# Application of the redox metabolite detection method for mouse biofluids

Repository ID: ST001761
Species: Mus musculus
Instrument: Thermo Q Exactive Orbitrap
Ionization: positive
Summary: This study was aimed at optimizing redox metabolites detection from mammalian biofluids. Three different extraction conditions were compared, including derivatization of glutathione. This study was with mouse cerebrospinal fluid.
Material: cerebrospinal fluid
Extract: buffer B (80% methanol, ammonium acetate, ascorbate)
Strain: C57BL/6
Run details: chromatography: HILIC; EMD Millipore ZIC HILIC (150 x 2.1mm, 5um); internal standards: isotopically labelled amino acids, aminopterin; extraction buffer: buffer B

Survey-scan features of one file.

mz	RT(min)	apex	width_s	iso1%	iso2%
195.088	18.57	2.2e4	44	-	-
166.086	18.57	1.9e4	30	-	-
488.300	18.57	1.9e4	17	-	-
114.066	18.57	1.9e4	12	-	-
141.066	18.57	1.8e4	54	-	-
136.112	18.57	1.7e4	18	-	-
187.133	18.57	1.6e4	39	-	-
351.937	18.60	7.4e4	208	-	-
139.018	18.60	7.2e4	15	-	-
102.013	18.60	3.7e4	148	-	-
185.154	18.60	2.4e4	100	-	-
220.182	18.60	2.4e4	314	-	-
153.066	18.60	1.6e4	12	-	-
129.139	18.62	2.8e4	87	-	-
415.211	18.62	2.1e4	20	-	-
204.087	18.62	2.1e4	17	-	-
294.206	18.62	2.1e4	20	-	-
476.198	18.62	1.8e4	12	-	-
152.118	18.62	1.8e4	21	-	-
344.227	18.62	1.7e4	12	-	-
164.136	18.62	1.5e4	15	-	-
392.287	18.62	1.5e4	15	-	-
457.157	18.65	2.9e4	51	-	-
220.133	18.65	2.6e4	71	-	-
526.431	18.65	2.6e4	35	-	-
247.226	18.65	2.0e4	44	-	-
191.128	18.65	1.8e4	21	-	-
492.404	18.65	1.6e4	33	-	-
314.146	18.70	1.9e4	45	-	-
134.118	18.70	1.9e4	29	-	-
539.162	18.70	1.8e4	23	-	-
213.215	18.70	1.7e4	18	-	-
178.956	18.70	1.7e4	12	-	-
127.123	18.70	1.7e4	17	-	-
300.923	18.72	3.1e4	160	-	-
418.893	18.72	2.4e4	137	-	-
203.143	18.72	2.1e4	39	-	-
376.900	18.72	1.9e4	24	-	-
182.009	18.72	1.7e4	12	-	-
139.050	18.75	5.9e4	21	-	-
196.967	18.75	4.0e4	87	-	-
156.077	18.75	2.4e4	87	-	-
180.159	18.75	2.3e4	11	-	-
210.112	18.75	2.2e4	54	-	-
220.919	18.75	2.2e4	26	-	-
239.102	18.75	2.0e4	29	-	-
151.087	18.75	1.8e4	12	-	-
188.941	18.75	1.7e4	20	-	-
327.077	18.75	1.6e4	15	-	-
120.024	18.77	8.5e4	134	-	-
445.119	18.77	3.2e4	173	-	-
183.138	18.77	2.2e4	29	-	-
228.170	18.77	2.1e4	18	-	-
136.112	18.77	2.0e4	27	-	-
308.279	18.77	1.9e4	17	-	-
400.882	18.80	2.6e4	41	-	-
284.149	18.80	2.2e4	45	-	-
218.895	18.80	2.0e4	12	-	-
449.366	18.80	1.9e4	26	-	-
157.097	18.80	1.7e4	29	-	-
340.915	18.82	2.4e4	54	-	-
126.091	18.82	2.2e4	68	-	-
138.103	18.82	1.9e4	29	-	-
287.221	18.85	3.2e4	78	-	-
126.103	18.85	2.8e4	56	-	-
156.102	18.85	2.6e4	213	-	-
208.181	18.85	2.3e4	24	-	-
154.134	18.85	2.1e4	26	-	-
202.144	18.85	2.1e4	18	-	-
164.930	18.85	2.1e4	32	-	-
153.102	18.85	2.0e4	36	-	-
137.096	18.85	1.9e4	33	-	-
140.082	18.85	1.9e4	29	-	-
297.925	18.85	1.7e4	38	-	-
119.040	18.87	6.0e4	160	-	-
135.076	18.87	3.2e4	33	-	-
298.922	18.87	2.3e4	53	-	-
277.179	18.87	2.2e4	15	-	-
139.087	18.87	1.8e4	32	-	-
124.076	18.87	1.8e4	27	-	-
211.107	18.87	1.6e4	12	-	-
273.960	18.90	9.7e4	167	-	-
219.983	18.90	7.4e4	134	-	-
98.984	18.90	4.2e4	36	-	-
685.201	18.90	2.6e4	87	-	-
195.983	18.90	2.5e4	65	-	-
234.148	18.90	2.5e4	33	-	-
499.204	18.90	2.2e4	29	-	-
448.290	18.90	1.9e4	12	-	-
125.038	18.90	1.9e4	17	-	-
147.102	18.90	1.7e4	17	-	-
256.175	18.90	1.6e4	18	-	-
221.074	18.90	1.5e4	18	-	-
438.840	18.92	3.3e4	69	-	-
165.091	18.92	1.8e4	12	-	-
165.139	18.95	2.6e4	23	-	-
198.962	18.95	2.0e4	44	-	-
558.249	18.95	2.0e4	23	-	-
214.939	18.95	1.7e4	32	-	-
70.065	18.95	1.6e4	23	-	-
166.046	18.97	3.2e4	124	-	-
189.148	18.97	2.3e4	124	-	-
215.973	18.97	1.8e4	9	-	-
286.212	18.97	1.7e4	17	-	-
400.856	19.00	3.9e4	33	-	-
422.864	19.00	3.6e4	41	-	-
157.170	19.00	1.7e4	18	-	-
444.846	19.00	1.6e4	12	-	-
99.055	19.00	1.6e4	15	-	-
322.879	19.02	3.6e4	12	-	-
300.897	19.02	3.1e4	42	-	-
121.101	19.02	2.3e4	35	-	-
366.868	19.02	2.2e4	20	-	-
187.180	19.02	1.9e4	9	-	-
202.068	19.05	4.0e4	78	-	-
202.933	19.05	2.0e4	15	-	-
127.123	19.05	2.0e4	29	-	-
239.102	19.05	1.7e4	23	-	-
137.025	19.05	1.6e4	11	-	-
362.897	19.08	7.4e4	36	-	-
139.050	19.08	5.4e4	12	-	-
250.891	19.08	3.0e4	26	-	-
240.930	19.08	2.6e4	20	-	-
280.911	19.08	2.3e4	18	-	-
228.934	19.08	1.8e4	9	-	-
280.923	19.08	1.6e4	8	-	-
226.936	19.10	9.1e4	24	-	-
284.920	19.10	3.8e4	21	-	-
388.851	19.10	3.4e4	15	-	-
758.719	19.10	1.6e4	12	-	-
120.089	19.10	1.5e4	8	-	-
268.893	19.13	1.0e5	27	-	-
292.908	19.13	8.2e4	18	-	-
242.914	19.13	7.1e4	18	-	-
139.018	19.13	4.3e4	24	-	-
358.879	19.13	4.1e4	26	-	-
348.878	19.13	2.6e4	9	-	-
346.894	19.13	2.4e4	11	-	-
332.162	19.13	2.1e4	20	-	-
118.123	19.13	2.0e4	35	-	-
187.133	19.13	1.8e4	38	-	-
250.051	19.15	9.2e4	20	-	-
414.849	19.15	7.7e4	14	-	-
546.793	19.15	5.6e4	17	-	-
464.843	19.15	4.4e4	14	-	-
586.785	19.15	4.2e4	14	-	-
306.902	19.15	3.4e4	14	-	-
290.884	19.15	3.2e4	24	-	-
332.900	19.15	3.2e4	14	-	-
570.807	19.15	3.1e4	12	-	-
692.748	19.15	2.5e4	8	-	-
286.928	19.18	9.4e4	69	-	-
374.857	19.18	8.7e4	18	-	-
652.757	19.18	5.1e4	12	-	-
418.871	19.18	4.4e4	51	-	-
454.842	19.18	4.3e4	17	-	-
398.872	19.18	4.3e4	20	-	-
196.105	19.18	3.0e4	54	-	-
129.139	19.18	2.8e4	14	-	-
478.838	19.18	2.6e4	8	-	-
155.154	19.18	2.1e4	15	-	-
378.878	19.20	4.5e4	65	-	-
352.899	19.20	4.3e4	20	-	-
131.118	19.20	2.5e4	54	-	-
158.137	19.20	2.5e4	47	-	-
230.139	19.20	2.0e4	33	-	-
656.777	19.20	2.0e4	11	-	-
194.154	19.20	1.8e4	29	-	-
104.107	19.20	1.8e4	14	-	-
339.131	19.20	1.7e4	9	-	-
498.830	19.23	4.8e4	20	-	-
637.779	19.23	4.1e4	12	-	-
604.794	19.23	3.7e4	9	-	-
444.851	19.23	3.2e4	41	-	-
549.802	19.23	2.0e4	11	-	-
531.816	19.25	5.3e4	11	-	-
584.798	19.25	4.8e4	27	-	-
484.843	19.25	4.5e4	51	-	-
676.770	19.25	3.4e4	12	-	-
690.761	19.25	3.2e4	9	-	-
590.806	19.25	3.1e4	27	-	-
626.788	19.25	2.8e4	14	-	-
732.752	19.25	2.4e4	12	-	-
129.091	19.25	2.0e4	14	-	-
97.076	19.25	1.8e4	20	-	-
187.180	19.25	1.7e4	11	-	-
551.812	19.28	4.7e4	23	-	-
774.742	19.28	2.8e4	9	-	-
508.827	19.28	2.4e4	9	-	-
156.102	19.28	2.3e4	23	-	-
75.055	19.30	2.7e4	23	-	-
838.716	19.30	2.5e4	11	-	-
332.005	19.30	2.4e4	24	-	-
439.220	19.30	2.3e4	36	-	-
679.770	19.30	2.1e4	9	-	-
170.165	19.30	1.9e4	38	-	-
261.130	19.33	4.3e4	53	-	-
890.707	19.35	3.9e4	18	-	-
464.857	19.35	3.3e4	48	-	-
901.700	19.35	2.6e4	26	-	-
220.182	19.35	2.5e4	14	-	-
664.461	19.35	2.0e4	11	-	-
864.783	19.38	5.9e4	42	-	-
731.762	19.38	3.4e4	14	-	-
771.783	19.40	8.3e4	39	-	-
524.835	19.40	3.1e4	29	-	-
226.097	19.40	2.6e4	92	-	-
634.819	19.43	1.0e5	41	-	-
561.828	19.43	8.3e4	50	-	-
824.766	19.43	6.6e4	42	-	-
855.765	19.43	6.6e4	45	-	-
727.819	19.43	5.7e4	48	-	-
811.801	19.43	3.6e4	41	-	-
921.709	19.43	3.2e4	15	-	-
572.820	19.43	2.9e4	17	-	-
79.021	19.43	2.3e4	81	-	-
154.086	19.43	2.1e4	27	-	-
128.947	19.45	9.1e4	18	-	-
802.783	19.45	8.3e4	47	-	-
612.837	19.45	7.3e4	41	-	-
837.727	19.45	7.2e4	48	-	-
206.943	19.45	5.4e4	57	-	-
118.050	19.45	2.2e4	6	-	-
488.357	19.45	2.1e4	71	-	-
625.786	19.48	1.0e5	45	-	-
833.784	19.48	8.1e4	38	-	-
749.801	19.48	7.6e4	45	-	-
550.837	19.48	7.2e4	42	-	-
866.723	19.48	5.2e4	53	-	-
910.720	19.48	5.1e4	42	-	-
846.746	19.48	4.6e4	36	-	-
674.836	19.48	2.2e4	36	-	-
656.801	19.50	1.0e5	48	-	-
594.801	19.50	9.9e4	42	-	-
813.775	19.50	9.6e4	45	-	-
603.819	19.50	9.2e4	32	-	-
780.801	19.50	8.2e4	38	-	-
581.837	19.50	7.8e4	42	-	-
729.793	19.50	7.7e4	50	-	-
696.819	19.50	7.7e4	44	-	-
553.813	19.50	7.3e4	36	-	-
751.773	19.50	7.2e4	47	-	-
954.683	19.50	7.1e4	44	-	-
888.739	19.50	6.3e4	41	-	-
877.746	19.50	5.7e4	39	-	-
800.810	19.50	4.4e4	36	-	-
128.942	19.50	4.2e4	20	-	-
784.743	19.50	3.9e4	26	-	-
647.781	19.50	3.5e4	24	-	-
350.986	19.50	2.6e4	29	-	-
805.758	19.50	2.5e4	17	-	-
814.275	19.50	2.5e4	32	-	-
217.104	19.53	9.1e4	48	-	-
707.810	19.53	7.7e4	47	-	-
139.050	19.53	5.2e4	38	-	-
700.764	19.53	5.1e4	18	-	-
908.746	19.53	5.1e4	44	-	-
572.804	19.53	4.4e4	42	-	-
102.974	19.53	2.8e4	18	-	-
294.227	19.53	2.4e4	11	-	-
251.070	19.53	2.3e4	21	-	-
604.794	19.53	2.0e4	11	-	-
667.793	19.55	9.1e4	42	-	-
166.975	19.55	8.2e4	48	-	-
848.719	19.55	8.1e4	51	-	-
793.764	19.55	7.8e4	44	-	-
709.783	19.55	7.6e4	39	-	-
762.765	19.55	7.3e4	18	-	-
815.747	19.55	6.9e4	42	-	-
645.810	19.55	6.4e4	45	-	-
488.838	19.55	5.6e4	41	-	-
950.737	19.55	4.7e4	39	-	-
256.058	19.55	4.2e4	44	-	-
274.897	19.55	4.0e4	20	-	-
939.746	19.55	3.7e4	23	-	-
943.687	19.55	3.3e4	33	-	-
168.938	19.55	2.9e4	12	-	-
188.129	19.55	2.2e4	23	-	-
128.914	19.58	1.0e5	12	-	-
687.801	19.58	9.6e4	41	-	-
740.784	19.58	8.3e4	33	-	-
623.828	19.58	7.6e4	26	-	-
928.757	19.58	7.3e4	45	-	-
557.246	19.58	6.0e4	134	-	-
435.854	19.58	5.8e4	39	-	-
261.120	19.58	5.1e4	47	-	-
753.745	19.58	5.0e4	42	-	-
769.810	19.58	4.5e4	44	-	-
477.845	19.58	4.2e4	35	-	-
601.846	19.58	4.1e4	29	-	-
806.727	19.58	3.9e4	20	-	-
731.755	19.58	3.9e4	48	-	-
426.290	19.58	3.7e4	35	-	-
912.692	19.58	3.6e4	27	-	-
128.939	19.58	3.3e4	26	-	-
857.737	19.58	3.2e4	21	-	-
593.830	19.58	3.0e4	36	-	-
165.139	19.58	2.5e4	32	-	-
331.208	19.58	2.1e4	11	-	-
137.096	19.58	1.7e4	21	-	-
484.895	19.60	8.1e4	69	-	-
897.755	19.60	7.2e4	30	-	-
487.841	19.60	6.0e4	54	-	-
853.790	19.60	4.8e4	17	-	-
274.894	19.60	4.7e4	32	-	-
519.821	19.60	4.0e4	21	-	-
526.830	19.60	3.6e4	47	-	-
268.103	19.60	3.5e4	39	-	-
694.845	19.60	2.8e4	12	-	-
685.201	19.60	2.7e4	18	-	-
718.801	19.63	9.1e4	38	-	-
234.929	19.63	5.4e4	9	-	-
822.740	19.63	4.4e4	56	-	-
643.837	19.63	4.1e4	36	-	-
884.791	19.63	3.5e4	35	-	-
142.967	19.63	2.8e4	26	-	-
193.122	19.63	2.7e4	24	-	-
273.167	19.65	6.9e4	62	-	-
685.828	19.65	4.4e4	45	-	-
615.812	19.65	4.0e4	27	-	-
531.832	19.65	3.4e4	17	-	-
168.938	19.65	3.2e4	17	-	-
123.092	19.65	1.8e4	17	-	-
134.117	19.65	1.6e4	9	-	-
128.915	19.68	9.9e4	24	-	-
234.905	19.68	7.1e4	33	-	-
173.078	19.68	4.9e4	45	-	-
393.863	19.68	4.0e4	41	-	-
84.964	19.68	3.8e4	23	-	-
542.320	19.68	2.8e4	27	-	-
348.989	19.68	2.5e4	17	-	-
168.953	19.68	2.5e4	14	-	-
822.793	19.70	9.3e4	44	-	-
234.907	19.70	7.1e4	17	-	-
539.846	19.70	6.1e4	41	-	-
332.999	19.70	3.7e4	39	-	-
497.855	19.70	3.5e4	23	-	-
919.737	19.70	3.3e4	39	-	-
183.101	19.70	2.9e4	413	-	-
899.728	19.70	2.8e4	32	-	-
554.813	19.70	2.7e4	27	-	-
721.776	19.70	2.6e4	18	-	-
178.122	19.70	2.5e4	17	-	-
499.828	19.73	1.0e5	50	-	-
212.935	19.73	9.5e4	33	-	-
716.828	19.73	8.6e4	35	-	-
519.839	19.73	7.5e4	38	-	-
215.125	19.73	7.2e4	45	-	-
875.774	19.73	7.1e4	50	-	-
342.886	19.73	6.9e4	27	-	-
358.918	19.73	5.2e4	24	-	-
689.772	19.73	4.4e4	47	-	-
296.051	19.73	3.4e4	42	-	-
593.805	19.73	3.1e4	35	-	-
859.709	19.73	3.0e4	23	-	-
404.886	19.73	2.1e4	20	-	-
131.085	19.73	1.9e4	15	-	-
215.164	19.73	1.9e4	20	-	-
665.819	19.75	9.4e4	44	-	-
870.701	19.75	8.2e4	42	-	-
906.775	19.75	7.9e4	42	-	-
886.765	19.75	7.8e4	17	-	-
448.850	19.75	4.4e4	38	-	-
466.855	19.75	4.3e4	32	-	-
252.025	19.75	4.1e4	41	-	-
677.811	19.75	3.4e4	38	-	-
610.864	19.75	3.0e4	24	-	-
135.044	19.75	2.3e4	20	-	-
612.180	19.75	2.3e4	11	-	-
678.768	19.78	7.8e4	36	-	-
274.935	19.78	5.1e4	36	-	-
413.859	19.78	4.5e4	33	-	-
312.907	19.78	3.3e4	72	-	-
403.885	19.80	3.5e4	38	-	-
637.796	19.80	3.0e4	20	-	-
930.728	19.80	2.9e4	12	-	-
528.855	19.80	2.8e4	17	-	-
923.683	19.80	2.4e4	14	-	-
248.930	19.80	2.1e4	14	-	-
251.046	19.80	2.0e4	11	-	-
791.792	19.83	8.7e4	47	-	-
466.841	19.83	7.2e4	48	-	-
835.756	19.83	6.8e4	42	-	-
817.719	19.83	4.9e4	41	-	-
128.969	19.83	3.7e4	15	-	-
186.185	19.83	2.5e4	48	-	-
405.299	19.83	2.0e4	17	-	-
699.794	19.83	1.9e4	14	-	-
220.182	19.83	1.8e4	23	-	-
711.755	19.85	8.8e4	48	-	-
128.962	19.85	8.5e4	18	-	-
128.993	19.85	8.3e4	33	-	-
128.945	19.85	7.4e4	41	-	-
866.756	19.85	7.0e4	41	-	-
932.702	19.85	6.9e4	51	-	-
795.736	19.85	6.2e4	33	-	-
784.738	19.85	4.8e4	23	-	-
773.755	19.85	4.2e4	44	-	-
890.707	19.85	3.9e4	23	-	-
139.049	19.85	2.9e4	15	-	-
